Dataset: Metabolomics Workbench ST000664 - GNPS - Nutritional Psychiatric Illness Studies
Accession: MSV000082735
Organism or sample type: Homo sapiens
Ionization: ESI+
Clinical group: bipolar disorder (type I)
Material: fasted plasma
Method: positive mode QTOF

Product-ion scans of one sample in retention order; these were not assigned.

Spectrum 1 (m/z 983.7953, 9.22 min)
417.3762 4
429.3719 93
445.3672 52
503.4210 6
983.7947 100

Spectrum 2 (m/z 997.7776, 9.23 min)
429.3712 51
430.3797 10
445.3685 21
503.4274 2
997.7723 100

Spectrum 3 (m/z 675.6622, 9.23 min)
360.3517 59
640.6266 100
675.6617 18

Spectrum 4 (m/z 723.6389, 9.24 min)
59.0631 12
360.3537 9
369.3494 3
550.5003 3
608.5719 3
640.6005 3
640.6365 6
647.6608 3
706.5003 4
723.6360 100

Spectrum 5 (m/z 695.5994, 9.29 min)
580.5353 100
695.5920 31

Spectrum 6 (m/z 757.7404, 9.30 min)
83.0871 3
100.1131 41
337.2407 8
338.2457 6
697.5844 22
757.7430 100

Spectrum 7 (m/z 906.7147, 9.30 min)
585.4529 3
587.4651 4
595.4727 20
597.4877 20
621.4877 4
623.5015 4
647.5045 7
649.5204 4
889.6874 13
906.7216 100

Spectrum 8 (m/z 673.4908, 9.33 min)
358.3365 18
369.3506 6
370.3558 8
371.3681 4
638.6123 100
664.6445 5

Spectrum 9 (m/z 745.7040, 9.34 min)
59.0671 2
70.0803 2
88.0772 30
184.0744 2
184.0888 1
369.3526 3
604.5390 4
687.5535 3
743.3532 3
745.7051 100

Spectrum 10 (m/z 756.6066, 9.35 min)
184.0727 2
337.2407 21
355.2567 4
397.2971 3
416.3124 2
696.5812 31
756.6039 100

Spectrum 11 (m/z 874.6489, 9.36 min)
195.0358 5
217.0175 36
680.6191 78
874.6503 100

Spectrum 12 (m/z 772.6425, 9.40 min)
161.1333 4
473.3629 4
499.3778 16
501.3929 15
527.4076 3
549.4844 66
687.5682 3
772.6398 100

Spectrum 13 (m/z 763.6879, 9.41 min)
464.3806 57
465.3926 68
466.3965 100
468.4112 77
489.3929 55
490.3961 93
574.4868 79
576.5023 60
602.5204 77
746.6356 50

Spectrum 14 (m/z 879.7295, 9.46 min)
59.0629 5
317.2126 2
685.5495 39
879.7170 100

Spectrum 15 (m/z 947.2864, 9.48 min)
59.0619 7
100.1113 7
253.0945 4
635.4814 4
885.6050 4
887.5086 4
887.5822 6
887.6158 9
944.1810 9
947.2780 100

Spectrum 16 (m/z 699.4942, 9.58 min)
369.3560 1
383.3615 1
551.5081 1
579.5294 24
601.5182 23
639.1946 2
664.6077 3
664.6557 2
682.5320 2
699.4890 100

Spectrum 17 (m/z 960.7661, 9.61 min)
599.5004 3
613.4778 2
623.4943 5
625.5211 3
639.4877 2
649.5204 33
651.5295 13
925.7657 2
943.7404 14
960.7570 100

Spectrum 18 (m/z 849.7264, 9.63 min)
59.0652 3
100.1143 2
523.4551 2
576.4952 4
578.5070 4
604.5348 2
724.3350 2
779.6257 3
832.6671 2
849.7377 100

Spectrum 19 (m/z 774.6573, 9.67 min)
161.1325 5
501.3899 44
551.5000 81
774.6531 100

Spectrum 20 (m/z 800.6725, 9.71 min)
161.1321 3
501.3895 18
527.4045 23
577.5162 70
800.6712 100

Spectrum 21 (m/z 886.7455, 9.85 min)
573.4813 5
575.5011 100
577.5162 70
599.5020 8
613.4790 7
869.7170 33
886.7435 83

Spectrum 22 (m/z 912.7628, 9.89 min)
575.4985 5
577.5146 10
599.4995 9
601.5158 100
603.5322 56
613.4819 8
625.5165 15
895.7331 33
912.7581 90

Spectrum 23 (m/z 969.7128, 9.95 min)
195.0360 24
337.2729 12
623.4983 62
624.5036 100
647.5002 40
648.5033 79
649.5141 24
650.5173 46
672.4987 21
952.7408 50

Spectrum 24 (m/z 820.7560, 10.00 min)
521.4487 60
522.4568 69
523.4649 95
524.4742 60
525.4765 62
546.4581 85
547.4626 100
574.4886 61
575.4917 93
803.6951 59

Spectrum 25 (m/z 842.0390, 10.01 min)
521.4739 17
522.4711 19
545.4664 18
551.5046 22
575.5061 38
576.5068 42
577.5164 35
597.4758 35
603.5415 42
823.6723 100

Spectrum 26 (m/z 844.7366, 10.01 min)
545.4542 49
547.4681 100
549.4854 60
571.4694 48
573.4838 73
599.4989 90
601.5150 22
809.6992 17
827.7068 72
844.7313 75

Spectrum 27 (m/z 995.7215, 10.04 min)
195.0354 21
647.5015 9
648.5030 17
649.5168 60
650.5201 100
674.5225 5
695.5023 5
696.5023 10
978.7605 19

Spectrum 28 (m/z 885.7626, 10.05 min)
59.0636 23
849.6932 3
882.8942 3
885.7496 100

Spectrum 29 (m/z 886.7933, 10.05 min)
59.0635 73
277.2196 7
575.5005 27
577.5231 5
589.4847 12
599.5062 11
613.4829 14
851.6954 5
869.7181 100
883.9018 5

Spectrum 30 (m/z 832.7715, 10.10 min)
533.4564 30
535.4719 100
537.4874 30
547.4714 32
559.4722 47
561.4877 60
573.4868 73
575.5036 33
587.4999 31
815.7089 24

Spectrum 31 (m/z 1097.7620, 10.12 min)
116.9687 5
195.0363 94
902.7233 5
903.7277 31
1097.7693 100

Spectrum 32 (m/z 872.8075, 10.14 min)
550.4902 35
551.4952 33
573.4825 35
574.4902 50
575.4971 81
576.5063 71
577.5095 78
598.4904 62
599.4944 84
855.7324 100

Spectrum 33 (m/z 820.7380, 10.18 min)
263.2367 8
521.4528 78
523.4680 93
547.4678 100
549.4840 74
575.4992 97
577.5151 39
603.5328 28
803.7103 13
820.7322 60

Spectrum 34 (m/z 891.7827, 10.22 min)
575.5068 4
576.5026 6
577.5180 23
578.5229 42
579.5306 13
580.5374 23
603.5331 4
604.5360 10
874.7527 12
891.7799 100

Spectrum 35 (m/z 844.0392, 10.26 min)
509.4589 51
535.4667 47
537.4768 46
544.5442 100
546.5671 41
549.5001 78
563.5025 62
572.5778 35
578.5217 35
826.7949 82

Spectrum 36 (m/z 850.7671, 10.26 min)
550.4835 6
551.4914 10
552.4943 8
553.5046 7
575.4913 7
576.5013 12
577.5036 16
578.5101 6
579.5153 4
850.7660 100

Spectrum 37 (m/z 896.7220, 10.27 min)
313.2738 16
549.4865 25
551.5026 37
575.5024 100
577.5176 90
597.4867 29
599.5024 32
623.5020 68
625.5171 12
879.7427 50

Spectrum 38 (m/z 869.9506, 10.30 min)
524.4849 32
553.5123 45
570.5543 42
572.5652 89
574.5024 35
598.5872 100
624.5248 43
811.5927 31
852.7999 68
855.7249 34

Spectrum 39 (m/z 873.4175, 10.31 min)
573.4860 44
574.4899 45
575.5001 100
576.5033 79
577.5170 45
578.5201 45
599.5001 90
600.5042 77
602.5198 22
856.7428 66

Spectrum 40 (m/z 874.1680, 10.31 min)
573.4878 20
574.4910 39
575.5020 58
576.5045 100
577.5151 27
578.5215 39
599.5021 44
600.5051 93
602.5203 15
856.7443 45

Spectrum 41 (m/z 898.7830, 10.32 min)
339.2899 10
575.5021 24
597.4858 13
599.4992 97
601.5141 100
603.5295 52
625.5164 26
863.7465 19
881.7531 88
898.7784 72

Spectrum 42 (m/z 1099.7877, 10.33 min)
116.9679 5
195.0366 100
904.7428 8
905.7468 31
1099.7828 97

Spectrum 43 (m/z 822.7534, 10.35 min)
239.2369 4
521.4540 5
523.4677 85
549.4830 100
551.5000 49
577.5140 79
805.7230 7
820.1149 5
822.7464 46

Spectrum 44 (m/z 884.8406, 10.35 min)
537.4875 32
563.4985 100
565.5176 42
587.5013 87
589.5195 30
599.4989 72
604.6002 60
611.5049 37
866.8246 81
867.7386 67

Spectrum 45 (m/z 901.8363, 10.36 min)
597.8604 47
600.5032 45
601.5084 80
602.5173 96
603.5247 84
604.5302 80
605.5386 34
606.5432 29
613.8852 26
884.7664 100

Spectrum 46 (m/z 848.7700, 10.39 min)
265.2529 7
549.4828 100
551.0215 7
551.5006 38
575.4980 98
577.5129 75
603.5298 54
831.7398 19
846.0486 6
848.7618 47

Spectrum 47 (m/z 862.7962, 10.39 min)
562.4908 60
563.4976 87
564.5021 83
565.5104 100
575.4971 40
576.5063 44
577.5103 58
588.5064 48
589.5071 72
603.5266 57

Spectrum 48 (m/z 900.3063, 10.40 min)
577.5176 52
578.5208 100
579.5250 31
599.4989 15
600.5048 31
601.5106 16
625.5150 13
626.5202 35
882.7590 23
883.7632 18

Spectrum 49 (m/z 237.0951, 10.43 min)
88.9378 7
114.9523 5
116.9688 100
134.9794 9
195.0367 74

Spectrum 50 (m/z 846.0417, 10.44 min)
546.5579 100
547.4897 23
548.4613 38
549.4847 51
573.4929 31
574.4922 18
575.5055 50
577.5452 15
828.7048 27
828.8289 24

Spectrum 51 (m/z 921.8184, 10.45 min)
604.5300 5
612.8848 4
613.8882 15
614.8915 54
615.8933 100
616.8975 92
617.8979 9
633.8591 4

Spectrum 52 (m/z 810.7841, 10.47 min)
509.4567 6
523.4683 17
537.4877 100
551.5020 48
565.5162 18

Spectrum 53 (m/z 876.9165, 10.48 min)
575.5021 42
576.5046 86
577.5085 97
578.5192 83
579.5226 84
601.5172 38
602.5201 91
603.5228 100
605.5396 13
859.7634 40

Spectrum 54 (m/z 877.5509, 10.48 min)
575.5016 15
576.5068 54
577.5101 95
578.5166 100
579.5252 83
580.5288 55
602.5225 54
603.5256 95
604.5291 76
860.7665 25

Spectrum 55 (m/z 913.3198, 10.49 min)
607.8521 5
608.8597 46
609.8657 51
610.8718 45
611.8774 30
612.8844 18
613.8875 8
894.8561 4
895.8651 3
913.3162 100

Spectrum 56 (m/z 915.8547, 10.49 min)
59.0637 19
610.8724 30
611.8781 100
612.8845 87
613.8904 39
614.8928 5

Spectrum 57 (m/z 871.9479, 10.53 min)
572.5738 85
573.4906 31
574.4849 43
574.5883 100
575.4982 37
576.5007 28
598.4908 30
600.5116 23
854.7404 33
854.8267 44

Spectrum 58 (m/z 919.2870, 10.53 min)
612.8839 6
613.8902 65
614.8938 100
615.8971 9

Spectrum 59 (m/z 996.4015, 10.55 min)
59.0641 28
88.0764 53
100.1148 100
114.0905 23
603.5363 62
651.5160 24
685.6298 25
714.6160 34
802.7021 54
979.8483 79

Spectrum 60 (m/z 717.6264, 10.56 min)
369.3502 33
370.3549 89
371.3591 100
372.3610 38
717.6261 68

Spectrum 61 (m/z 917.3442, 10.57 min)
611.8812 6
612.8870 65
613.8895 35
614.8997 3
905.7473 3
917.3466 100

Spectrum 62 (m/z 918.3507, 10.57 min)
612.8839 9
613.8917 83
614.8933 8
918.3528 100

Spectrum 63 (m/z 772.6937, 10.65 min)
83.0884 2
100.1130 31
184.0731 4
343.1950 15
344.1994 12
369.3676 2
370.3532 4
772.6970 100

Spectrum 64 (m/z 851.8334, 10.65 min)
549.4863 6
550.4888 12
551.5014 53
552.5041 76
577.5170 73
578.5200 100
580.5344 7
606.5522 6
834.7589 5
849.0486 4

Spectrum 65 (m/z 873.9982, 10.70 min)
369.3538 35
574.4817 29
574.5917 57
575.5115 55
576.5082 100
577.5193 30
599.5031 47
600.5095 78
601.5123 45
856.7346 26

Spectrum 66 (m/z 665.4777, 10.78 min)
161.1392 5
195.0409 4
203.1835 6
369.3494 100
370.3569 75
630.5330 11
656.8820 5
665.4709 5

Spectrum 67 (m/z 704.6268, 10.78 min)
184.0738 42
369.3416 5
369.3600 11
383.3701 100
687.5960 4

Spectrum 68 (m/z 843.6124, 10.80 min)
116.9688 4
195.0363 100
843.6228 22

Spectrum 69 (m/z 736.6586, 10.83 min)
88.0769 33
179.0003 5
369.3506 12
370.3495 2
431.2814 7
449.2894 4
701.5692 17
719.5779 6
719.6620 2
736.6573 100

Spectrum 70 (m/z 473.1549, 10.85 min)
116.9678 16
195.0366 76
237.0819 100
279.0912 15
473.1571 11

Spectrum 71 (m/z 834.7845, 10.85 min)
369.3528 14
535.5058 27
537.5220 68
561.5148 100
563.5352 27
575.5023 16
589.5502 13
774.5751 28
817.7625 13
834.7784 95

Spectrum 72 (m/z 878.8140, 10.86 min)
265.2531 5
551.5022 9
577.5143 95
579.5293 91
605.5453 100
607.5589 5
861.7863 8
875.9962 7
878.8085 63

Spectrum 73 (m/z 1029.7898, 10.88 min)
116.9679 5
195.0361 71
883.7740 6
909.7840 22
959.7968 4
969.7606 6
1012.0044 4
1029.8016 100

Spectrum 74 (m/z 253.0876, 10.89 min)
59.0640 40
116.9694 73
134.9793 8
195.0374 100
253.0905 10

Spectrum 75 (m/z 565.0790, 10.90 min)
195.0369 22
310.9976 5
329.0091 12
371.0551 100
565.0826 11

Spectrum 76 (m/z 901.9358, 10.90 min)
600.6064 12
601.5164 54
602.5208 100
602.6208 74
603.5301 24
604.5339 60
883.7744 35
884.7667 27
884.8533 11
884.8802 17

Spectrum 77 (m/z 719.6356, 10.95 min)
147.1178 3
161.1329 3
369.3519 62
370.3516 10
719.6282 100

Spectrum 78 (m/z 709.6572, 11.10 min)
59.0633 30
133.0843 1
177.1140 1
195.0368 3
369.3463 2
409.3858 1
410.3865 2
700.9352 2
709.6569 100

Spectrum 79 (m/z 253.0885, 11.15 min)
59.0635 42
116.9689 76
134.9790 6
195.0368 100
253.0886 14

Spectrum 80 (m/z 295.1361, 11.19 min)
116.9689 58
134.9794 7
195.0371 100
237.0836 100
295.1400 4

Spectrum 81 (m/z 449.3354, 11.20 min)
59.0633 100
116.9738 17
195.0392 71
196.0349 30
255.1019 16
373.0544 16
388.9762 20
414.2932 17
431.0194 17
449.3315 74

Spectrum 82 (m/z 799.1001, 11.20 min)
217.0180 53
411.0470 100
605.0698 28
799.0999 14

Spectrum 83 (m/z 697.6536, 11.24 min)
59.0636 17
287.2580 6
328.2325 5
397.3812 61
398.3857 100
580.5546 12
581.5270 5
582.5435 39
679.4411 5
697.6611 63

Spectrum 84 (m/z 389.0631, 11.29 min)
116.9681 26
134.9781 5
195.0358 100
371.0531 20
389.0627 6

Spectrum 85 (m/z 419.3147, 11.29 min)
71.0847 19
127.1507 22
149.0229 89
195.0344 49
275.1687 31
293.1748 26
314.9857 42
401.3487 22
402.3407 28
419.3113 100

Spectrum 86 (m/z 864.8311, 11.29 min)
563.5358 17
565.5546 60
577.5153 15
591.5660 100
593.5851 10
619.5827 4
619.6090 4
806.5573 5
847.8055 9
864.8253 84

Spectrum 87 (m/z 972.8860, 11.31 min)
575.5046 3
601.5175 11
603.5315 5
651.5305 2
671.6000 2
673.6094 21
675.6234 14
699.6232 2
955.8681 3
972.8849 100

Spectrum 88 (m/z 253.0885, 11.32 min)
59.0634 41
116.9686 77
134.9786 6
195.0367 100
253.0899 11

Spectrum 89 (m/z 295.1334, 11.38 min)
116.9688 56
134.9793 6
195.0365 97
237.0835 100
295.1369 4

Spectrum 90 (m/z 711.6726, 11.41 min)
59.0629 50
59.0710 17
129.1225 3
133.0871 13
370.3702 5
412.3494 17
573.4922 27
711.6760 100

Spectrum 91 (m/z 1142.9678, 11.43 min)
429.3718 100
445.3683 13
1125.9414 13
1142.9716 15

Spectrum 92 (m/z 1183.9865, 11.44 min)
429.3725 88
445.3673 31
1183.9940 100

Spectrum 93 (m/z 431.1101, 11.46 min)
116.9686 15
195.0363 70
237.0832 100
431.1111 9

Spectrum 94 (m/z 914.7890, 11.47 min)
165.0918 11
429.3686 9
486.4286 19
832.5908 1
914.7908 100

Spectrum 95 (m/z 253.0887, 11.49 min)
59.0635 42
116.9688 75
134.9789 7
195.0367 100
253.0900 12

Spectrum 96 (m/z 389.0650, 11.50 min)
116.9686 29
134.9790 4
195.0363 100
371.0548 20
389.0662 7

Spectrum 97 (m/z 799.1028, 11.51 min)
217.0179 63
411.0465 100
587.0620 4
605.0690 32
799.1041 16

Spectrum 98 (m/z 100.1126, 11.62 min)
55.0575 100
83.0875 74
100.1140 59

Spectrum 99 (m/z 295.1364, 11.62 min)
116.9686 56
134.9793 7
195.0364 100
237.0834 96

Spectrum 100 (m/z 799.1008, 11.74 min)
217.0181 59
411.0464 100
587.0611 4
605.0703 35
799.1011 18
